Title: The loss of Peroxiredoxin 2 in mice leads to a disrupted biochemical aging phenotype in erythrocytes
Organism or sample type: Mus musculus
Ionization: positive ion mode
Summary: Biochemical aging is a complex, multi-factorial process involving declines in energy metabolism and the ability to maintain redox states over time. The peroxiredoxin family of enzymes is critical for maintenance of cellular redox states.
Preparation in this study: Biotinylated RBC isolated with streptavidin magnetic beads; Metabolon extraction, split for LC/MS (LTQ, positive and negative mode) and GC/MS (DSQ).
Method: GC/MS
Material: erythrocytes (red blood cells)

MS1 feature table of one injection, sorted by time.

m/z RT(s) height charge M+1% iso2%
178.3 883 2.8e5 - - -
232.3 883 2.4e5 - - -
312.4 883 1.7e5 - - -
430.4 883 1.3e5 - - -
364.6 883 1.3e5 - - -
244.0 883 1.2e5 - - -
287.2 883 1.0e5 - - -
295.2 883 7.7e4 - - -
363.5 883 7.4e4 - - -
290.4 883 7.0e4 - - -
320.3 883 6.8e4 - - -
339.3 884 3.4e5 - - -
176.3 884 3.4e5 - - -
457.4 884 3.3e5 - - -
300.3 884 3.3e5 - - -
313.5 884 3.3e5 - - -
302.3 884 3.2e5 - - -
366.0 884 3.0e5 - - -
311.3 884 2.9e5 1 25 -
194.2 884 2.8e5 - - -
231.3 884 2.7e5 - - -
168.2 884 2.6e5 - - -
299.1 884 2.2e5 - - -
243.3 884 2.2e5 - - -
253.2 884 2.1e5 - - -
364.1 884 2.1e5 - - -
351.3 884 2.0e5 - - -
345.4 884 1.9e5 1 38 -
315.3 884 1.8e5 - - -
272.3 884 1.7e5 - - -
210.0 884 1.6e5 - - -
269.3 884 1.6e5 - - -
251.2 884 1.6e5 - - -
456.7 884 1.6e5 - - -
271.4 884 1.5e5 - - -
288.3 884 1.5e5 - - -
285.2 884 1.4e5 - - -
225.3 884 1.3e5 - - -
258.4 884 1.3e5 - - -
338.6 884 1.3e5 - - -
317.2 884 1.2e5 - - -
350.3 884 1.2e5 - - -
66.3 884 1.2e5 - - -
363.0 884 1.1e5 - - -
401.1 884 1.1e5 - - -
88.2 884 1.0e5 - - -
224.4 884 1.0e5 - - -
252.1 884 9.2e4 - - -
102.0 884 8.8e4 - - -
322.1 884 8.8e4 - - -
451.7 884 8.8e4 - - -
316.1 884 8.6e4 - - -
270.2 884 8.4e4 - - -
264.4 884 8.4e4 - - -
448.2 884 8.2e4 - - -
366.5 884 3.4e5 - - -
170.2 884 3.4e5 - - -
89.1 884 3.2e5 - - -
90.1 884 3.1e5 - - -
211.1 884 3.0e5 - - -
184.2 884 2.7e5 - - -
313.3 884 2.7e5 - - -
154.2 884 2.5e5 - - -
66.1 884 2.3e5 - - -
65.1 884 2.2e5 - - -
253.9 884 2.2e5 - - -
324.3 884 2.1e5 - - -
287.4 884 2.1e5 - - -
226.4 884 2.1e5 - - -
365.4 884 2.1e5 - - -
250.4 884 2.1e5 - - -
323.4 884 1.9e5 - - -
314.3 884 1.9e5 - - -
102.4 884 1.9e5 - - -
351.6 884 1.8e5 - - -
242.3 884 1.7e5 - - -
239.1 884 1.7e5 - - -
456.4 884 1.7e5 - - -
322.8 884 1.5e5 - - -
284.3 884 1.5e5 - - -
356.8 884 1.4e5 - - -
430.1 884 1.4e5 - - -
60.1 884 1.3e5 - - -
297.4 884 1.3e5 - - -
286.3 884 1.3e5 - - -
87.2 884 1.2e5 - - -
442.2 884 1.2e5 - - -
289.3 884 1.2e5 - - -
303.4 884 1.2e5 - - -
258.2 884 1.2e5 - - -
321.8 884 1.1e5 - - -
223.1 884 1.1e5 - - -
455.6 884 1.0e5 - - -
294.5 884 8.7e4 - - -
291.2 884 8.5e4 - - -
441.2 884 8.3e4 - - -
453.5 884 8.2e4 - - -
268.3 884 6.8e4 - - -
124.9 884 2.9e5 - - -
216.7 884 1.3e5 - - -
210.3 884 1.2e5 - - -
252.6 884 8.0e4 - - -
416.5 884 7.6e4 - - -
253.0 885 1.0e5 - - -
329.7 885 1.0e5 - - -
88.9 886 7.6e4 - - -
265.1 886 1.5e5 - - -
327.5 886 1.3e5 - - -
429.5 886 1.0e5 - - -
359.0 886 7.9e4 - - -
161.7 886 7.3e4 - - -
205.9 886 2.8e5 - - -
204.1 886 9.0e4 - - -
120.2 887 1.1e5 - - -
134.2 887 9.9e4 - - -
266.2 887 9.7e4 - - -
415.1 887 1.3e5 - - -
339.0 887 8.0e4 - - -
431.2 887 7.3e4 - - -
353.2 888 7.6e4 - - -
145.8 888 1.0e5 - - -
354.9 888 1.9e5 - - -
340.6 888 1.7e5 - - -
339.9 889 7.8e4 - - -
103.3 889 7.2e4 - - -
251.1 889 9.4e4 - - -
503.1 889 6.9e4 - - -
97.1 890 1.6e5 - - -
78.0 890 9.6e4 - - -
128.8 890 1.6e5 - - -
279.9 890 1.4e5 - - -
399.1 890 1.3e5 - - -
329.5 890 1.2e5 - - -
264.8 890 1.0e5 - - -
297.4 890 9.3e4 - - -
429.8 890 7.8e4 - - -
344.2 890 8.5e4 - - -
111.2 890 6.9e4 - - -
59.1 891 1.2e5 - - -
134.0 891 7.5e4 - - -
205.3 891 2.0e5 - - -
265.5 891 7.6e4 - - -
266.5 891 7.6e4 - - -
340.2 892 7.7e4 - - -
204.9 892 1.4e5 - - -
132.6 892 1.5e5 - - -
279.3 892 9.4e4 - - -
178.4 892 8.4e4 - - -
269.1 892 9.9e4 - - -
118.4 892 8.1e4 - - -
71.1 892 7.6e4 - - -
357.0 892 6.8e4 - - -
267.1 893 2.8e5 1 27 -
339.1 893 8.4e4 - - -
103.3 893 7.4e4 - - -
415.1 893 1.1e5 - - -
87.2 893 7.1e4 - - -
265.1 893 2.0e5 - - -
117.4 893 7.1e4 - - -
146.3 893 1.5e5 - - -
278.7 893 6.9e4 - - -
219.1 894 1.2e5 - - -
179.1 894 7.8e4 - - -
280.4 894 1.7e5 - - -
266.2 894 9.9e4 - - -
164.2 894 7.3e4 - - -
55.3 894 8.8e4 - - -
103.0 894 8.1e4 - - -
205.7 895 2.2e5 - - -
219.3 896 7.9e4 - - -
340.1 896 1.3e5 - - -
428.5 896 6.8e4 - - -
205.3 897 1.9e5 - - -
145.4 897 7.0e4 - - -
146.3 897 8.6e4 - - -
339.4 897 8.1e4 - - -
359.1 897 7.3e4 - - -
489.3 897 9.5e4 - - -
329.1 897 8.2e4 - - -
357.2 897 7.6e4 1 26 -
72.0 898 1.7e5 - - -
117.1 898 1.1e5 - - -
203.4 898 7.4e4 - - -
135.1 898 1.3e5 - - -
431.0 898 8.2e4 - - -
269.1 898 8.0e4 - - -
204.5 899 1.3e5 - - -
203.8 899 8.3e4 - - -
128.7 900 7.6e4 - - -
311.1 900 7.0e4 - - -
342.1 900 3.3e5 - - -
134.1 900 1.1e5 - - -
197.2 900 1.0e5 - - -
382.5 900 8.8e4 - - -
105.0 900 8.7e4 - - -
131.1 900 8.6e4 - - -
91.1 900 7.1e4 - - -
72.3 900 3.1e5 - - -
343.1 900 2.4e5 1 25 9
119.0 900 1.5e5 - - -
